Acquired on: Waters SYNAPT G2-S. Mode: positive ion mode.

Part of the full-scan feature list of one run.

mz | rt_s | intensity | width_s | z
635.328 | 532 | 2.0e3 | 47 | -
723.328 | 532 | 2.0e3 | 30 | -
684.338 | 532 | 1.9e3 | 47 | -
827.736 | 532 | 1.6e3 | 26 | -
825.402 | 535 | 5.7e3 | 16 | -
818.401 | 535 | 5.5e3 | 21 | -
638.724 | 535 | 5.4e3 | 16 | -
832.395 | 535 | 4.0e3 | 84 | -
532.773 | 535 | 3.7e3 | 16 | -
791.386 | 535 | 3.7e3 | 38 | 1
807.422 | 535 | 2.9e3 | 33 | -
802.394 | 535 | 2.9e3 | 26 | -
120.081 | 535 | 2.7e3 | 33 | -
839.392 | 535 | 2.0e3 | 51 | -
657.339 | 535 | 1.8e3 | 35 | -
710.361 | 539 | 3.0e3 | 25 | -
797.380 | 539 | 2.6e3 | 30 | -
685.350 | 539 | 2.0e3 | 38 | -
750.876 | 539 | 1.6e3 | 38 | -
644.333 | 539 | 1.5e3 | 38 | -
750.994 | 544 | 5.8e3 | 16 | -
686.386 | 544 | 2.9e3 | 17 | -
750.365 | 544 | 2.8e3 | 76 | -
590.317 | 544 | 2.8e3 | 17 | -
742.361 | 544 | 2.6e3 | 33 | -
729.358 | 544 | 2.5e3 | 21 | -
663.336 | 544 | 2.2e3 | 33 | -
744.344 | 544 | 2.0e3 | 21 | -
823.388 | 548 | 5.4e3 | 60 | -
607.304 | 548 | 4.0e3 | 33 | -
689.343 | 548 | 3.7e3 | 21 | -
721.858 | 548 | 3.4e3 | 38 | -
816.381 | 548 | 2.7e3 | 21 | -
837.414 | 548 | 2.3e3 | 42 | -
798.904 | 548 | 1.9e3 | 30 | -
846.418 | 553 | 4.8e3 | 38 | -
828.408 | 553 | 3.2e3 | 42 | -
700.368 | 553 | 2.2e3 | 21 | -
720.364 | 553 | 1.8e3 | 77 | -
790.378 | 556 | 3.8e3 | 47 | -
764.375 | 556 | 3.7e3 | 21 | -
713.341 | 556 | 2.4e3 | 56 | -
675.350 | 556 | 1.8e3 | 30 | -
724.342 | 556 | 1.8e3 | 26 | -
606.317 | 561 | 5.4e3 | 16 | -
777.364 | 561 | 3.0e3 | 67 | -
715.359 | 561 | 1.6e3 | 33 | -
831.396 | 565 | 4.4e3 | 39 | -
297.057 | 565 | 3.9e3 | 98 | -
775.366 | 565 | 2.7e3 | 37 | -
669.341 | 565 | 2.5e3 | 42 | -
822.409 | 574 | 4.2e3 | 25 | -
808.144 | 583 | 8.6e3 | 22 | -
827.402 | 583 | 7.4e3 | 56 | -
841.550 | 587 | 8.7e3 | 22 | -
767.370 | 587 | 8.4e3 | 18 | -
806.201 | 587 | 8.4e3 | 22 | -
783.054 | 587 | 8.3e3 | 36 | 3
843.735 | 587 | 7.3e3 | 30 | -
842.852 | 587 | 6.6e3 | 49 | -
783.364 | 592 | 8.4e3 | 40 | -
786.391 | 592 | 7.2e3 | 27 | -
828.392 | 592 | 6.8e3 | 35 | -
817.408 | 605 | 6.6e3 | 27 | -
841.411 | 609 | 6.4e3 | 57 | -
828.058 | 609 | 5.7e3 | 35 | -
842.633 | 618 | 7.8e3 | 22 | -
847.082 | 618 | 6.9e3 | 16 | -
827.438 | 618 | 6.2e3 | 25 | -
834.415 | 618 | 6.0e3 | 34 | -
848.437 | 618 | 5.7e3 | 16 | -
827.342 | 618 | 5.5e3 | 22 | -
848.887 | 623 | 6.7e3 | 30 | -
848.191 | 623 | 6.4e3 | 39 | -
813.404 | 623 | 6.2e3 | 21 | -
835.589 | 635 | 6.7e3 | 25 | -
835.455 | 635 | 5.5e3 | 25 | -
813.123 | 635 | 4.5e3 | 47 | -
830.174 | 635 | 3.0e3 | 34 | -
763.404 | 639 | 4.6e3 | 21 | -
830.807 | 639 | 3.6e3 | 30 | -
844.869 | 639 | 3.5e3 | 39 | -
819.233 | 639 | 2.6e3 | 30 | -
820.426 | 644 | 8.3e3 | 27 | -
828.082 | 644 | 6.4e3 | 34 | -
393.222 | 644 | 4.9e3 | 34 | -
781.406 | 644 | 4.3e3 | 43 | -
843.054 | 644 | 4.2e3 | 21 | -
830.723 | 644 | 4.1e3 | 60 | -
844.293 | 644 | 3.7e3 | 27 | -
829.177 | 644 | 3.5e3 | 44 | -
845.528 | 644 | 3.1e3 | 21 | -
844.326 | 644 | 2.4e3 | 43 | -
847.066 | 648 | 4.3e3 | 43 | -
848.760 | 648 | 3.8e3 | 55 | -
846.491 | 648 | 3.3e3 | 39 | -
848.129 | 657 | 3.0e3 | 39 | -
366.138 | 660 | 7.6e3 | 25 | -
204.086 | 660 | 3.3e3 | 21 | -
847.840 | 666 | 4.6e3 | 23 | -
838.537 | 666 | 3.3e3 | 30 | -
813.209 | 666 | 3.1e3 | 34 | -
505.332 | 669 | 7.7e3 | 18 | -
375.212 | 669 | 7.1e3 | 21 | -
631.344 | 669 | 6.3e3 | 26 | -
500.376 | 669 | 4.2e3 | 18 | -
842.755 | 669 | 4.0e3 | 34 | -
838.659 | 669 | 4.0e3 | 34 | -
826.187 | 669 | 2.8e3 | 35 | -
245.153 | 674 | 7.9e3 | 25 | -
173.132 | 674 | 6.9e3 | 46 | -
161.132 | 674 | 6.9e3 | 51 | -
145.101 | 674 | 6.8e3 | 46 | -
255.210 | 674 | 5.5e3 | 38 | -
147.116 | 674 | 5.4e3 | 46 | -
131.086 | 674 | 4.7e3 | 43 | -
827.835 | 674 | 4.2e3 | 48 | -
829.262 | 674 | 3.8e3 | 25 | -
837.266 | 674 | 3.3e3 | 35 | -
247.168 | 674 | 3.1e3 | 30 | -
848.632 | 674 | 2.8e3 | 39 | -
303.230 | 678 | 8.1e3 | 46 | -
135.117 | 678 | 4.5e3 | 39 | -
377.228 | 683 | 7.3e3 | 26 | -
353.228 | 683 | 6.3e3 | 30 | -
838.428 | 683 | 3.8e3 | 30 | -
839.409 | 683 | 2.6e3 | 30 | -
467.313 | 687 | 8.8e3 | 30 | -
425.303 | 687 | 8.0e3 | 18 | -
399.323 | 687 | 7.8e3 | 16 | -
187.148 | 687 | 6.8e3 | 43 | -
629.328 | 687 | 6.0e3 | 37 | -
417.334 | 687 | 5.7e3 | 26 | -
407.293 | 687 | 3.9e3 | 60 | -
846.058 | 687 | 3.8e3 | 21 | -
381.313 | 690 | 5.5e3 | 34 | -
558.313 | 696 | 7.7e3 | 17 | -
533.282 | 696 | 4.5e3 | 34 | -
469.328 | 696 | 3.6e3 | 26 | -
221.153 | 696 | 3.5e3 | 17 | -
553.114 | 696 | 2.8e3 | 17 | -
339.288 | 699 | 8.4e3 | 60 | 1
595.283 | 699 | 3.2e3 | 42 | -
631.342 | 704 | 8.4e3 | 21 | -
669.319 | 704 | 3.5e3 | 37 | -
373.197 | 704 | 3.1e3 | 46 | -
456.316 | 704 | 3.0e3 | 25 | -
840.445 | 704 | 2.8e3 | 26 | -
272.936 | 704 | 1.9e3 | 52 | -
844.054 | 708 | 8.1e3 | 26 | -
431.313 | 708 | 7.4e3 | 21 | -
844.255 | 708 | 6.7e3 | 17 | -
843.652 | 708 | 6.7e3 | 17 | -
843.850 | 708 | 6.2e3 | 30 | -
510.316 | 708 | 5.8e3 | 34 | -
469.291 | 708 | 5.2e3 | 51 | -
409.308 | 708 | 4.1e3 | 39 | -
847.045 | 708 | 3.6e3 | 34 | -
532.303 | 708 | 3.6e3 | 26 | -
585.334 | 708 | 3.4e3 | 44 | -
416.322 | 708 | 3.3e3 | 39 | -
253.195 | 708 | 3.3e3 | 72 | -
395.292 | 708 | 3.0e3 | 34 | -
847.445 | 708 | 2.8e3 | 34 | -
401.228 | 708 | 2.6e3 | 46 | -
609.299 | 708 | 2.3e3 | 39 | -
443.313 | 708 | 2.3e3 | 25 | -
671.320 | 708 | 1.6e3 | 21 | -
606.314 | 713 | 6.9e3 | 16 | -
491.111 | 713 | 6.8e3 | 35 | 1
357.202 | 713 | 6.3e3 | 21 | -
475.280 | 713 | 6.0e3 | 46 | -
453.332 | 713 | 5.5e3 | 25 | -
560.330 | 713 | 5.5e3 | 21 | -
546.347 | 713 | 5.2e3 | 16 | -
582.312 | 713 | 4.5e3 | 52 | -
399.212 | 713 | 4.5e3 | 30 | -
319.225 | 713 | 3.8e3 | 44 | -
351.254 | 713 | 2.4e3 | 16 | -
345.203 | 713 | 2.2e3 | 21 | -
123.117 | 713 | 2.2e3 | 68 | -
327.288 | 713 | 1.9e3 | 39 | -
829.556 | 713 | 1.8e3 | 44 | -
303.195 | 713 | 1.6e3 | 17 | -
415.318 | 717 | 6.5e3 | 30 | -
611.317 | 717 | 5.1e3 | 12 | -
533.288 | 717 | 4.0e3 | 42 | -
341.208 | 717 | 3.7e3 | 17 | -
621.298 | 717 | 3.4e3 | 51 | -
316.053 | 717 | 1.8e3 | 30 | -
845.536 | 717 | 1.4e3 | 25 | -
301.074 | 717 | 1.3e3 | 21 | -
194.959 | 720 | 5.2e3 | 44 | -
107.086 | 720 | 4.2e3 | 25 | -
249.183 | 720 | 4.1e3 | 56 | -
427.283 | 720 | 3.3e3 | 39 | -
226.985 | 720 | 2.4e3 | 34 | -
752.523 | 720 | 1.9e3 | 34 | -
339.192 | 725 | 8.8e3 | 25 | -
253.996 | 725 | 5.8e3 | 44 | -
